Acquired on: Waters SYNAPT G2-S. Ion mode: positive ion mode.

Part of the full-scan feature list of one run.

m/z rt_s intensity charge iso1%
425.222 760 1.2e3 1 29
441.196 761 7.2e2 - -
908.571 761 6.8e2 1 53
614.495 762 1.0e3 1 34
864.541 763 7.6e2 1 64
338.347 763 6.5e2 - -
820.514 764 7.3e2 1 57
141.985 767 1.1e3 - -
309.208 767 6.0e3 1 20
732.461 768 6.7e2 - -
708.574 768 1.3e3 1 43
688.433 769 1.1e3 1 37
642.452 769 7.7e2 1 58
277.269 769 7.2e2 - -
188.095 769 6.3e2 - -
98.962 771 3.9e3 - -
644.406 771 8.6e2 - -
863.397 771 7.6e2 1 49
148.088 771 6.5e2 - -
550.638 771 2.7e3 - -
124.966 771 1.2e3 - -
847.426 771 8.6e2 1 60
139.989 773 2.6e3 - -
100.958 773 1.6e3 - -
177.115 773 1.2e3 - -
97.077 773 8.0e2 - -
140.083 773 6.7e2 - -
97.970 773 6.6e2 - -
453.793 773 6.6e2 - -
204.127 773 6.4e2 - -
551.642 775 1.3e3 - -
297.245 776 3.0e3 1 21
341.271 777 1.6e3 - -
228.235 777 9.9e2 - -
251.050 778 3.8e3 1 11
644.504 779 8.5e2 - -
522.606 779 2.0e3 - -
283.267 779 6.5e2 - -
600.479 780 9.5e2 1 50
311.260 781 9.5e2 - -
672.532 781 6.8e2 1 48
419.289 781 6.7e2 - -
556.451 782 1.6e3 1 34
523.609 783 8.0e2 - -
512.423 783 2.8e3 1 18
672.540 783 8.5e2 - -
903.747 783 6.3e2 - -
468.397 786 2.1e3 1 21
451.369 786 1.3e3 - -
445.299 786 9.5e2 - -
141.985 786 8.9e2 - -
453.794 786 6.9e2 - -
363.316 787 8.5e3 1 20
341.271 787 7.1e3 1 15
407.343 787 4.1e3 1 26
385.298 787 3.6e3 - -
297.244 787 3.5e3 1 19
151.099 787 2.9e3 - -
424.370 787 2.1e3 - -
401.273 787 1.9e3 - -
429.325 787 1.5e3 1 14
188.096 787 9.9e2 - -
195.125 787 8.1e2 - -
133.087 787 7.1e2 - -
89.060 787 6.5e2 - -
357.246 788 3.4e3 1 22
319.289 788 1.6e3 1 21
664.521 790 8.2e2 2 61
606.478 790 6.5e2 - -
839.301 791 8.4e2 - -
441.307 791 1.2e3 - -
180.126 791 7.6e2 - -
695.406 791 6.4e2 - -
393.304 792 6.8e2 - -
144.984 792 6.6e2 - -
200.095 792 6.5e2 - -
663.474 792 6.5e2 - -
696.662 794 6.4e2 1 55
225.039 795 8.0e2 - -
241.071 795 3.9e3 1 14
184.036 795 9.5e2 - -
269.103 796 1.2e5 1 16
668.631 796 1.6e3 1 42
213.038 796 8.6e2 - -
197.045 796 8.0e2 - -
153.115 799 2.6e3 - -
163.100 799 2.4e3 - -
136.088 799 2.2e3 - -
112.088 799 1.9e3 - -
155.131 799 1.7e3 - -
165.115 799 1.6e3 - -
192.126 799 1.4e3 - -
150.104 799 1.4e3 - -
884.685 799 1.2e3 - -
204.127 799 9.7e2 - -
188.095 799 9.0e2 - -
167.131 799 7.3e2 - -
191.132 799 6.3e2 - -
730.580 801 8.9e2 1 48
612.515 801 6.7e2 - -
903.743 802 1.0e3 - -
885.691 802 6.9e2 1 54
174.092 805 9.6e2 - -
311.260 805 4.6e3 1 18
355.287 805 1.8e3 - -
327.233 805 1.2e3 - -
371.262 805 9.8e2 - -
730.585 805 9.7e2 - -
612.566 805 7.4e2 1 41
133.065 806 7.5e2 - -
917.412 806 2.5e3 1 48
901.437 806 2.2e3 1 52
896.481 806 1.9e3 1 39
638.619 806 1.7e3 1 48
663.466 806 1.1e3 1 50
327.235 806 9.9e2 - -
568.488 806 8.8e2 1 29
731.590 806 6.3e2 - -
901.706 807 1.0e3 - -
664.546 807 7.7e2 - -
666.651 808 1.0e3 - -
664.550 812 1.2e3 - -
202.111 812 8.7e2 - -
419.380 813 1.2e3 1 37
463.410 813 7.1e2 1 31
231.139 813 6.5e2 - -
256.268 814 2.2e3 - -
337.241 815 7.0e2 - -
570.432 815 6.3e2 - -
161.084 816 1.3e3 - -
397.337 816 6.3e2 - -
271.102 817 7.1e2 - -
362.309 818 6.4e2 - -
340.327 818 1.6e3 1 31
181.111 819 6.5e2 - -
194.143 819 8.6e2 - -
206.143 820 6.7e2 - -
188.096 820 1.0e3 - -
280.101 821 2.2e3 - -
441.305 821 2.0e3 - -
839.305 821 9.1e2 - -
663.468 821 1.0e3 - -
377.332 821 6.2e2 - -
270.283 822 2.2e4 1 16
282.284 822 1.5e3 1 19
751.583 822 6.4e2 - -
840.658 822 2.5e3 1 42
111.092 825 2.3e3 - -
109.077 825 1.1e3 - -
215.107 825 7.1e2 - -
379.325 826 6.7e2 - -
467.380 826 6.4e2 - -
423.350 827 6.7e2 - -
217.123 827 6.7e2 - -
445.396 827 8.8e2 - -
788.623 827 8.2e2 - -
118.066 827 6.5e2 - -
489.218 829 1.1e3 - -
536.175 829 6.5e2 - -
293.114 829 6.3e2 - -
550.638 830 7.6e2 - -
575.112 830 6.9e2 - -
761.586 830 6.4e2 - -
751.592 831 7.9e2 - -
110.072 833 3.1e3 - -
705.516 833 7.4e2 - -
175.100 833 1.6e3 - -
931.776 833 9.1e2 - -
149.025 834 1.2e3 - -
413.273 834 5.0e3 1 24
494.574 834 7.7e2 1 48
429.248 835 3.3e3 1 22
409.278 835 3.5e3 1 25
663.468 835 7.9e2 - -
279.098 838 1.2e4 - -
393.304 838 8.8e3 1 25
149.084 838 2.7e3 1 15
122.072 838 2.4e3 - -
165.115 838 1.8e3 - -
138.104 838 1.6e3 - -
178.111 838 1.6e3 - -
126.104 838 1.6e3 - -
148.089 838 1.2e3 - -
137.084 838 1.1e3 - -
453.793 838 1.1e3 - -
152.119 838 1.1e3 - -
179.131 838 8.6e2 - -
147.067 838 8.1e2 - -
139.099 838 8.0e2 - -
123.093 838 7.7e2 - -
164.096 838 7.4e2 - -
140.120 838 7.4e2 - -
371.321 838 7.2e2 - -
95.061 838 6.9e2 - -
191.131 838 6.6e2 - -
229.123 838 6.5e2 - -
97.969 838 6.4e2 - -
111.079 838 6.4e2 - -
176.095 839 1.3e3 - -
133.065 839 6.7e2 - -
325.277 840 1.2e3 - -
124.088 841 2.6e3 - -
441.330 841 7.0e2 - -
181.111 841 6.9e2 - -
297.222 843 6.7e2 - -
155.131 844 1.1e3 - -
752.596 844 6.5e2 - -
640.599 845 1.9e3 1 34
641.600 845 8.4e2 - -
134.072 845 1.4e3 - -
395.213 845 1.2e3 - -
931.776 847 9.0e2 - -
191.146 847 6.7e2 - -
796.630 847 3.9e3 1 37
705.524 847 7.4e2 - -
885.732 847 6.5e2 - -
610.588 848 1.4e3 1 45
668.507 849 7.5e2 1 43
489.219 849 7.6e2 1 50
283.268 849 7.0e2 - -
190.111 852 1.2e3 - -
584.483 854 8.2e2 - -
932.779 854 6.8e2 - -
663.472 854 6.5e2 - -
719.533 855 7.6e2 - -
839.310 855 9.3e2 - -
355.075 855 8.1e2 - -
635.499 856 9.7e2 2 76
540.456 857 1.1e3 1 27
496.428 859 1.1e3 - -
429.246 859 8.5e2 - -
457.279 860 1.5e3 - -
919.721 860 1.3e3 - -
489.216 860 7.0e2 - -
391.348 861 2.8e3 1 29
429.305 861 7.2e2 - -
216.839 861 7.0e2 - -
452.401 861 6.4e2 - -
369.303 861 1.6e3 - -
435.375 861 1.2e3 - -
452.405 861 9.6e2 - -
747.568 861 6.3e2 - -
385.277 862 2.0e3 1 22
325.276 862 1.2e3 1 27
413.330 862 9.6e2 - -
903.740 862 9.1e2 - -
347.321 862 8.1e2 - -
182.192 863 9.3e2 - -
948.754 863 8.5e2 - -
920.723 863 8.2e2 - -
751.584 863 7.2e2 - -
719.535 863 9.7e2 - -
705.519 863 9.5e2 - -
901.707 864 1.8e3 1 66
839.304 864 1.4e3 1 52
761.585 864 6.5e2 - -
706.522 864 6.4e2 - -
947.749 864 1.4e3 - -
733.553 864 9.3e2 1 44
691.504 865 8.5e2 1 43
327.105 867 6.6e2 - -
903.720 867 6.4e2 - -
301.080 867 8.0e2 - -
505.191 868 1.5e3 - -
343.079 868 7.8e2 - -
311.131 868 7.7e2 - -
325.218 870 1.1e3 - -
393.305 870 7.7e2 - -
103.956 870 7.4e2 - -
752.602 873 1.4e3 1 48
339.350 873 1.3e3 - -
338.347 874 4.9e3 - -
250.866 876 2.8e3 - -
167.989 876 6.9e2 - -
254.859 876 6.8e2 - -
243.888 876 6.8e2 - -
99.513 876 6.7e2 - -
282.909 876 6.5e2 - -
98.962 877 3.1e4 1 2
139.989 877 1.9e4 - -
232.894 877 8.4e3 1 9
141.985 877 6.9e3 1 6
124.966 877 5.4e3 1 18
198.943 877 3.0e3 - -
188.903 877 2.7e3 - -
252.862 877 2.7e3 - -
229.897 877 2.4e3 - -
165.993 877 2.0e3 - -
115.965 877 1.8e3 - -
218.913 877 1.3e3 - -
102.955 877 1.3e3 - -
158.892 877 1.3e3 - -
247.870 877 1.0e3 - -
382.822 877 8.6e2 - -
190.898 877 8.4e2 - -
224.868 877 8.1e2 - -
117.960 877 8.0e2 - -
99.970 877 7.9e2 - -
222.871 877 7.7e2 - -
380.825 877 7.2e2 - -
364.851 877 6.7e2 - -
236.887 877 6.2e2 - -
214.921 878 2.5e4 1 3
84.960 878 7.3e3 - -
344.881 878 3.1e3 - -
170.930 878 2.1e3 - -
230.893 878 1.6e3 - -
362.854 878 1.3e3 - -
140.919 878 1.0e3 - -
125.988 878 8.3e2 - -
186.925 878 6.8e2 - -
184.887 879 1.4e3 - -
156.892 879 1.2e3 - -
140.998 879 8.3e2 - -
231.911 879 6.6e2 - -
137.966 881 8.0e2 - -
301.080 884 7.2e2 1 25
122.965 887 7.0e2 - -
133.930 889 6.6e2 - -
101.951 890 1.3e3 1 13
131.931 890 8.3e2 - -
